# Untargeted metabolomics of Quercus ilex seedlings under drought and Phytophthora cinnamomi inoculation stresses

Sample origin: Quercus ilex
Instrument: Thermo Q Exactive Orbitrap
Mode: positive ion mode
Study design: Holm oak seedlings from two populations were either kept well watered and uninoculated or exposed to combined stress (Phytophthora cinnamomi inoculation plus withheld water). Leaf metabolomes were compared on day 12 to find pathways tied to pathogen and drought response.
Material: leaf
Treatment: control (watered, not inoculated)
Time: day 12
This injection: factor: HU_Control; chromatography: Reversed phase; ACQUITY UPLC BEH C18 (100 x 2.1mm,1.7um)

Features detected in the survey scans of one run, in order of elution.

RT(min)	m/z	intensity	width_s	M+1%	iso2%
6.05	471.2191	1.8e6	4	25	-
6.05	521.1620	1.8e6	5	-	-
6.05	289.1117	1.6e6	3	26	-
6.05	83.0853	1.5e6	67	-	-
6.06	181.0379	1.6e6	34	-	-
6.06	427.1931	5.4e6	3	21	-
6.06	225.1481	3.2e6	4	14	-
6.06	499.1800	1.3e6	3	31	-
6.07	501.0994	9.6e6	3	24	5
6.07	411.1982	9.0e6	4	20	3
6.07	361.1639	2.9e6	3	22	-
6.07	136.9893	1.6e6	64	-	-
6.08	317.0649	4.4e6	3	18	-
6.08	347.0753	3.6e6	3	19	-
6.08	409.1462	3.3e6	3	23	-
6.08	531.1099	5.9e6	3	26	5
6.08	579.2027	2.5e6	2	26	-
6.09	331.1534	6.7e6	3	20	-
6.09	383.1458	3.3e6	3	22	-
6.09	501.2297	2.9e6	3	24	-
6.09	493.0967	2.1e6	3	24	-
6.09	473.1985	1.3e6	3	22	-
6.09	487.1932	1.4e6	3	27	-
6.10	511.1776	2.8e6	3	-	-
6.10	579.2198	2.7e6	3	32	-
6.11	249.1117	3.7e6	3	17	-
6.11	172.9783	1.7e6	65	-	-
6.11	137.1322	1.6e6	4	-	-
6.11	589.2243	1.4e6	3	28	-
6.12	170.1535	1.5e6	3	-	-
6.12	595.2349	2.1e6	3	29	-
6.12	529.3886	1.6e6	3	62	-
6.13	191.1426	7.1e6	3	14	-
6.13	469.1847	4.9e6	3	28	-
6.13	401.2865	3.4e6	4	23	-
6.13	789.1858	2.8e6	3	34	-
6.13	581.2349	2.7e6	3	35	-
6.13	369.1514	1.9e6	3	18	-
6.13	151.1114	2.2e6	3	-	-
6.13	255.0897	2.2e6	5	-	-
6.13	265.1041	1.7e6	3	-	-
6.14	137.0958	3.0e6	5	-	-
6.14	169.1219	2.3e6	9	-	-
6.14	575.2666	1.7e6	8	25	-
6.14	95.0852	7.0e6	2	10	-
6.14	129.0542	2.6e6	3	-	-
6.15	202.1433	1.1e7	3	-	-
6.15	561.3237	2.0e6	3	33	-
6.16	413.2132	3.0e6	3	20	-
6.16	453.1789	2.9e6	3	26	-
6.16	302.0806	1.6e6	4	-	-
6.16	391.2084	1.3e6	3	-	-
6.16	575.3046	1.3e6	2	60	62
6.16	687.2610	1.3e6	3	37	-
6.16	111.0801	1.3e6	4	-	-
6.16	591.2827	8.5e6	3	30	7
6.16	422.1375	8.0e6	3	28	-
6.16	109.0645	6.8e6	3	10	-
6.16	119.0853	5.9e6	3	8	22
6.16	199.1325	4.4e6	3	10	-
6.16	413.1904	4.4e6	3	20	-
6.16	93.0696	4.1e6	3	-	-
6.16	606.2468	3.7e6	3	41	-
6.16	223.0726	3.7e6	3	-	-
6.16	391.1956	3.6e6	3	34	-
6.16	425.1458	3.5e6	3	27	33
6.16	333.2051	3.3e6	2	-	-
6.16	91.0538	3.0e6	3	-	-
6.16	107.0488	2.9e6	3	-	-
6.16	79.0538	2.5e6	3	-	-
6.16	505.1501	2.5e6	3	-	-
6.16	301.0952	1.8e6	4	-	-
6.16	315.1948	1.6e6	2	-	-
6.16	293.0855	1.3e6	3	-	-
6.16	431.1396	1.3e6	3	-	-
6.16	539.3411	1.3e6	3	-	-
6.17	81.0696	1.0e7	3	7	-
6.17	230.1746	4.3e6	4	-	-
6.17	427.1929	3.9e6	3	25	-
6.17	221.1530	3.3e6	3	16	-
6.17	241.0364	2.6e6	4	-	-
6.17	351.2159	2.6e6	2	-	-
6.17	253.0914	2.6e6	4	-	-
6.17	208.0541	2.2e6	4	-	-
6.17	658.2535	2.1e6	3	-	-
6.17	103.0539	1.9e6	3	-	-
6.17	373.1825	1.9e6	5	-	-
6.17	367.1605	1.9e6	3	-	-
6.17	131.0853	1.8e6	3	-	-
6.17	429.2087	1.7e6	4	26	-
6.17	97.0645	1.4e6	3	-	-
6.17	505.2243	9.3e6	3	25	-
6.17	261.1455	2.8e6	3	15	-
6.17	411.1979	2.1e6	3	-	-
6.17	475.1776	1.6e6	3	-	-
6.17	535.1774	1.5e6	2	-	-
6.17	77.0383	1.4e6	2	-	-
6.17	203.1468	1.3e6	3	-	-
6.18	483.2424	3.5e6	3	24	-
6.18	525.1566	3.5e6	3	32	-
6.18	339.1406	7.0e6	3	17	-
6.18	657.2502	5.4e6	3	-	-
6.18	219.1010	1.9e6	3	-	-
6.19	545.2555	4.5e6	3	27	-
6.19	207.0650	3.5e6	4	-	-
6.19	421.1525	2.1e6	2	-	-
6.19	191.1036	2.8e6	3	12	-
6.19	560.2690	2.2e6	3	28	-
6.19	447.1827	1.7e6	3	21	-
6.20	195.1012	8.2e6	3	12	-
6.20	135.0801	6.6e6	3	9	-
6.20	463.1223	5.2e6	3	26	-
6.20	209.0804	4.5e6	5	13	-
6.20	311.1482	4.4e6	3	19	-
6.20	265.1404	4.1e6	3	14	-
6.20	389.1585	3.5e6	3	26	-
6.20	329.1587	2.8e6	3	17	-
6.20	129.0542	2.6e6	4	-	-
6.20	459.2192	2.1e6	6	-	-
6.20	153.0906	2.1e6	3	-	-
6.20	489.2296	2.0e6	3	24	-
6.20	183.1376	1.7e6	3	-	-
6.20	477.2109	1.5e6	3	26	-
6.20	485.1982	1.3e6	4	26	-
6.20	216.1225	1.1e7	3	11	-
6.20	213.1116	8.5e6	3	12	-
6.20	227.1272	7.1e6	3	13	-
6.20	199.0961	3.2e6	3	10	-
6.20	511.1775	2.2e6	3	24	-
6.20	579.2012	1.3e6	3	32	-
6.21	225.1480	4.0e6	5	14	-
6.21	283.0483	3.2e6	3	13	-
6.21	284.0335	1.3e6	4	-	-
6.21	473.1983	1.4e6	3	32	47
6.22	211.0934	5.2e6	3	10	-
6.22	220.1303	4.4e6	3	13	-
6.22	487.2139	3.2e6	8	-	-
6.22	217.1430	1.9e6	3	-	-
6.22	503.2087	6.0e6	3	25	-
6.22	198.1485	2.7e6	3	12	-
6.23	463.3245	7.1e6	3	23	4
6.23	441.3426	4.4e6	3	23	-
6.23	165.0906	2.6e6	4	12	-
6.24	109.1009	8.4e6	4	9	-
6.24	171.1375	2.7e6	9	12	-
6.24	462.3478	1.2e7	3	56	-
6.24	473.3388	1.0e7	2	56	-
6.24	517.2244	5.2e6	3	24	-
6.24	373.2213	3.6e6	3	20	-
6.24	395.2032	3.3e6	3	18	-
6.24	247.1299	2.8e6	4	15	-
6.24	404.2270	1.8e6	3	25	-
6.25	98.9839	1.2e7	8	-	-
6.25	207.1375	7.5e6	4	13	-
6.25	165.1270	4.9e6	3	12	-
6.25	125.9859	2.7e6	7	-	-
6.25	407.7916	2.5e6	2	50	-
6.25	155.1063	2.2e6	3	-	-
6.25	453.1720	2.1e6	4	23	-
6.25	211.1688	2.0e6	3	-	-
6.25	378.2478	1.6e6	3	-	-
6.25	417.1421	1.4e6	3	22	-
6.25	189.1269	1.3e6	4	-	-
6.26	396.8006	6.9e6	3	46	-
6.26	399.2708	3.2e6	4	22	-
6.26	495.2424	2.1e6	3	24	-
6.26	378.2355	6.1e6	2	19	-
6.26	356.2535	3.6e6	3	19	-
6.26	223.1325	1.6e6	3	-	-
6.26	449.1067	1.5e6	3	27	-
6.26	575.2661	1.3e6	2	27	-
6.27	475.2139	1.0e7	2	23	-
6.27	350.2165	4.2e6	5	-	-
6.27	333.1901	3.9e6	4	17	-
6.27	129.0542	2.5e6	3	-	-
6.27	313.1638	1.4e6	4	-	-
6.27	453.2319	4.7e6	3	20	-
6.27	493.1329	3.3e6	2	26	-
6.27	77.9412	3.0e6	1	-	-
6.27	229.0805	1.3e6	3	-	-
6.28	185.1168	3.2e6	3	15	-
6.28	216.1953	2.0e6	4	-	-
6.28	75.4984	1.8e6	3	-	-
6.28	152.1430	1.4e6	4	-	-
6.28	269.0690	7.7e6	3	13	-
6.28	105.0696	3.4e6	2	14	-
6.28	199.1324	2.5e6	3	-	-
6.28	287.1160	1.3e6	3	-	-
6.29	125.0594	4.0e6	4	-	-
6.29	75.6103	2.5e6	1	-	-
6.29	131.0852	1.4e6	3	-	-
6.29	372.2132	1.3e6	3	59	-
6.29	77.9426	5.7e6	4	-	-
6.29	77.9414	5.3e6	4	-	-
6.29	368.2184	4.9e6	3	45	-
6.29	109.0645	3.9e6	4	9	-
6.29	458.7691	3.8e6	2	50	-
6.29	698.4839	3.7e6	3	74	-
6.29	382.7277	3.5e6	3	48	-
6.29	75.6112	2.7e6	2	-	-
